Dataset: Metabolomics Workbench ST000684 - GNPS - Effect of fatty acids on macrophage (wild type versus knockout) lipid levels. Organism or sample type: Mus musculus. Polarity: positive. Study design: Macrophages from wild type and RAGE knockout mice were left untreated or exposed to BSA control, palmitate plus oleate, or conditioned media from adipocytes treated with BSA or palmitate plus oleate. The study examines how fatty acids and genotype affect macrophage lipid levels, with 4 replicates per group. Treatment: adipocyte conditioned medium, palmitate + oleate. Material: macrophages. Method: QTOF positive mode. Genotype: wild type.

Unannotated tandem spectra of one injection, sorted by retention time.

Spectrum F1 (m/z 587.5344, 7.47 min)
311.2575 | 4.6; 312.2611 | 10.2; 313.2686 | 15.7; 314.2742 | 18.9; 315.2812 | 16.6; 316.2854 | 9.8; 342.2968 | 2.2; 514.4587 | 7.7; 550.5010 | 4.7; 551.4977 | 3.1; 552.4946 | 100.0; 570.5073 | 4.6; 585.6542 | 2.0; 587.5408 | 91.9

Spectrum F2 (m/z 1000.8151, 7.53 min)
149.0232 | 13.2; 167.0337 | 5.0; 279.1596 | 7.5; 311.2602 | 25.8; 313.2788 | 5.0; 337.2746 | 3.8; 339.2917 | 24.9; 391.2859 | 98.5; 575.5078 | 57.1; 593.5266 | 11.8; 610.5430 | 100.0; 615.5167 | 3.1; 663.4570 | 3.5; 923.6409 | 4.4

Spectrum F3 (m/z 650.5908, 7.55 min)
203.1799 | 7.8; 255.3064 | 4.0; 269.2294 | 6.8; 287.2372 | 19.1; 328.3249 | 10.2; 329.3286 | 86.9; 361.2750 | 16.0; 535.4618 | 5.4; 552.4991 | 5.1; 552.5161 | 9.3; 615.5656 | 15.4; 633.5425 | 6.3; 633.5689 | 35.7; 650.5970 | 100.0

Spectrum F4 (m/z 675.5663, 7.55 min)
59.0634 | 24.1; 295.2366 | 7.9; 313.2484 | 6.4; 313.2631 | 8.9; 328.3244 | 89.8; 387.2878 | 56.1; 577.5068 | 19.9; 577.5380 | 21.0; 616.1733 | 17.9; 619.2904 | 6.5; 640.5643 | 28.7; 640.5792 | 7.2; 658.5329 | 16.8; 658.5818 | 100.0

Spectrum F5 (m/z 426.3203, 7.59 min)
86.0986 | 2.9; 136.9281 | 1.9; 162.9459 | 17.1; 184.0710 | 4.0; 222.0220 | 9.9; 235.1329 | 2.9; 264.2716 | 21.8; 265.2655 | 2.7; 307.2050 | 2.1; 401.1948 | 1.9; 404.3347 | 4.8; 417.3142 | 17.3; 417.8148 | 8.3; 426.3187 | 100.0

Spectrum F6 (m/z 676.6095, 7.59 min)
131.0898 | 2.7; 201.1615 | 4.4; 229.1916 | 3.9; 273.3036 | 4.3; 295.2455 | 4.9; 313.2520 | 14.4; 313.2675 | 10.1; 319.2344 | 3.7; 328.3123 | 2.8; 329.3300 | 42.8; 387.2903 | 38.2; 641.5641 | 26.9; 659.5869 | 51.4; 676.6150 | 100.0

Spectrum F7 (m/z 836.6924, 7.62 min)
651.5339 | 4.2; 652.5976 | 8.0; 653.6049 | 52.6; 776.5932 | 9.0; 777.5971 | 100.0

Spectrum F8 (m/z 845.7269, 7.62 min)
184.0735 | 17.5; 769.6644 | 1.1; 787.6699 | 100.0; 788.6716 | 1.8; 845.7227 | 17.0

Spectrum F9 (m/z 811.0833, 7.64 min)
184.0734 | 49.0; 626.5842 | 17.5; 627.5876 | 52.3; 628.5916 | 35.9; 630.6176 | 8.4; 631.6260 | 11.3; 648.6364 | 8.9; 649.6387 | 21.7; 652.6014 | 4.7; 750.5759 | 14.9; 751.5811 | 69.3; 752.5825 | 100.0; 776.5892 | 9.6; 787.6672 | 35.0

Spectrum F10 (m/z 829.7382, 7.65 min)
184.0733 | 22.3; 631.6228 | 0.5; 648.6269 | 0.6; 649.6342 | 4.2; 666.6374 | 1.6; 667.6434 | 10.6; 769.5232 | 1.1; 786.5509 | 0.6; 811.7201 | 1.3; 829.7368 | 100.0

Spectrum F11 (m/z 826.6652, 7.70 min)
184.0735 | 11.9; 683.5978 | 2.4; 684.5998 | 4.9; 685.6053 | 36.1; 824.0321 | 0.7; 826.6584 | 100.0

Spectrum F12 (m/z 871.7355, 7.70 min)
184.0729 | 13.4; 686.6162 | 1.2; 813.6858 | 100.0; 814.6913 | 1.1; 871.7347 | 28.9

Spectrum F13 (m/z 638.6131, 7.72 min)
313.2737 | 8.9; 314.2769 | 14.2; 315.2800 | 8.2; 338.2744 | 11.6; 339.2879 | 17.5; 340.2927 | 17.7; 341.2956 | 12.3; 363.2897 | 6.5; 364.2951 | 10.5; 365.2956 | 9.7; 523.4718 | 33.8; 603.5237 | 100.0; 620.5905 | 5.9; 621.5379 | 32.8

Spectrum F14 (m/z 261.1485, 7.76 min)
59.0649 | 9.3; 98.9746 | 100.0; 99.9771 | 9.1; 140.0036 | 25.1; 141.0117 | 16.2; 141.0383 | 10.8; 146.1019 | 3.7; 159.0027 | 22.9; 160.0016 | 23.0; 160.0365 | 22.5; 226.1980 | 36.5; 244.1842 | 4.7

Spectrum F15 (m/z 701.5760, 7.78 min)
59.0627 | 3.0; 184.0705 | 1.8; 339.2976 | 1.0; 416.3152 | 1.2; 521.4986 | 0.9; 538.5043 | 2.1; 552.4914 | 1.0; 603.5382 | 1.9; 641.6172 | 1.0; 683.5420 | 0.9; 683.5944 | 1.6; 684.5143 | 1.2; 684.5760 | 1.7; 701.5795 | 100.0

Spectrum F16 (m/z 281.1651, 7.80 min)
57.0751 | 1.4; 93.0343 | 1.8; 121.0285 | 3.8; 122.0324 | 3.5; 123.0356 | 2.5; 149.0235 | 58.7; 150.0271 | 74.7; 151.0284 | 100.0; 205.0880 | 2.8; 206.0870 | 5.2; 207.0903 | 16.9; 281.1657 | 22.4

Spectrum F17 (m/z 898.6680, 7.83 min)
313.1417 | 4.4; 630.6118 | 2.2; 631.6292 | 1.5; 715.5997 | 2.9; 792.6819 | 5.5; 793.6583 | 3.6; 810.6817 | 2.0; 838.5811 | 2.5; 838.6158 | 1.5; 839.5940 | 10.7; 839.6340 | 2.1; 863.7437 | 1.8; 881.7017 | 1.6; 898.6674 | 100.0

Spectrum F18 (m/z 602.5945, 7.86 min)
239.2368 | 1.3; 255.2900 | 1.4; 273.3026 | 1.0; 313.2747 | 57.4; 314.2805 | 2.7; 328.3249 | 2.4; 329.3288 | 60.0; 567.5583 | 100.0; 585.5652 | 8.8; 602.5957 | 30.7

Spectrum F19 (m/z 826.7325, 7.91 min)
184.0723 | 31.9; 280.3221 | 21.1; 627.5327 | 5.4; 628.6545 | 11.3; 641.5740 | 3.8; 643.6118 | 4.3; 646.6682 | 46.2; 664.6785 | 7.5; 685.6103 | 98.5; 686.6152 | 3.4; 766.5983 | 3.4; 767.5953 | 15.7; 808.7265 | 100.0; 809.7028 | 3.6

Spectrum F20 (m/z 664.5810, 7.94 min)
314.2770 | 9.3; 315.2792 | 7.3; 390.3133 | 7.3; 391.3143 | 5.8; 440.2073 | 6.4; 495.2664 | 11.6; 496.2690 | 25.4; 549.4847 | 20.1; 552.3345 | 31.3; 608.3948 | 39.5; 629.5491 | 23.4; 646.6155 | 12.0; 647.5504 | 33.7; 664.5847 | 100.0

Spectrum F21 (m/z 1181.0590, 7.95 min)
311.2633 | 1.3; 313.2744 | 30.1; 339.2902 | 19.0; 551.5035 | 40.3; 569.5045 | 3.8; 577.5146 | 54.7; 586.5417 | 21.8; 593.5867 | 1.3; 595.5283 | 9.0; 612.5526 | 100.0; 628.5925 | 1.6; 628.6196 | 3.2; 807.6401 | 1.3; 1181.0696 | 21.5

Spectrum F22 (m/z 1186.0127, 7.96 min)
575.5027 | 1.1; 591.4969 | 36.8; 617.5128 | 100.0; 618.5152 | 1.9; 633.5603 | 3.7; 1186.0231 | 47.4

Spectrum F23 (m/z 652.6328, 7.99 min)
59.0633 | 2.3; 250.2534 | 1.3; 251.2389 | 0.9; 268.2651 | 4.0; 286.2751 | 5.2; 304.2851 | 1.6; 339.2931 | 1.4; 537.4871 | 3.4; 547.4652 | 0.8; 603.5388 | 2.2; 617.5820 | 1.1; 634.6174 | 11.5; 635.5776 | 1.1; 652.6262 | 100.0

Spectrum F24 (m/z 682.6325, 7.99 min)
88.1135 | 21.2; 383.2913 | 6.0; 496.2678 | 4.9; 497.2736 | 8.1; 552.3478 | 3.6; 553.3281 | 7.4; 567.5633 | 4.1; 609.3973 | 14.4; 646.6111 | 4.1; 647.5654 | 6.9; 664.6132 | 3.6; 664.6387 | 3.0; 665.4598 | 62.5; 682.6236 | 100.0

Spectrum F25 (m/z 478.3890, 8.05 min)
88.0767 | 2.1; 88.1138 | 100.0; 418.8243 | 1.6; 427.3161 | 1.8; 427.8344 | 10.1; 428.3338 | 3.9; 461.3092 | 1.2; 478.3902 | 85.1

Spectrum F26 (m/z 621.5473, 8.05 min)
262.2526 | 8.5; 263.2565 | 6.4; 264.2685 | 2.7; 265.2560 | 5.3; 287.2375 | 3.7; 288.2415 | 3.6; 339.2897 | 67.9; 361.2769 | 2.7; 362.2771 | 5.3; 585.5872 | 3.4; 586.5266 | 11.8; 603.5443 | 100.0; 604.5378 | 25.6; 621.5510 | 85.4

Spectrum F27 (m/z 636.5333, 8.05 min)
252.2719 | 6.9; 264.2678 | 32.0; 278.2787 | 2.8; 278.2993 | 2.7; 282.2759 | 5.1; 313.2827 | 2.8; 600.5997 | 6.6; 600.6264 | 4.4; 601.5356 | 4.6; 601.5837 | 3.8; 618.6158 | 100.0; 619.4349 | 3.9; 619.5657 | 3.7; 619.5961 | 2.8

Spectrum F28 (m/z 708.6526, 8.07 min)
88.1133 | 19.1; 523.4557 | 2.5; 593.5359 | 8.2; 593.5742 | 10.2; 607.3882 | 2.5; 629.6118 | 2.5; 643.5003 | 2.5; 648.4825 | 6.3; 663.4644 | 5.1; 673.6132 | 2.1; 675.4502 | 3.5; 690.6829 | 5.0; 691.5494 | 6.9; 708.6519 | 100.0

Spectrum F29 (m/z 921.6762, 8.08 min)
301.1396 | 10.2; 392.2578 | 5.7; 576.5150 | 1.3; 606.4837 | 1.9; 643.5269 | 100.0; 644.5508 | 1.4; 656.6160 | 1.7; 779.6210 | 1.5; 780.6191 | 5.1; 837.6638 | 1.3; 838.6749 | 4.4; 839.6863 | 31.3; 886.7147 | 2.3; 904.7462 | 1.6

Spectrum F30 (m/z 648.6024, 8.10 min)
263.2551 | 2.4; 264.2676 | 14.1; 265.2725 | 15.4; 266.2761 | 6.7; 282.2782 | 2.1; 283.2844 | 2.7; 388.2914 | 3.2; 389.2935 | 3.4; 600.6017 | 2.6; 612.5999 | 9.7; 613.5475 | 7.6; 628.6046 | 1.9; 630.6121 | 100.0; 631.5606 | 21.2
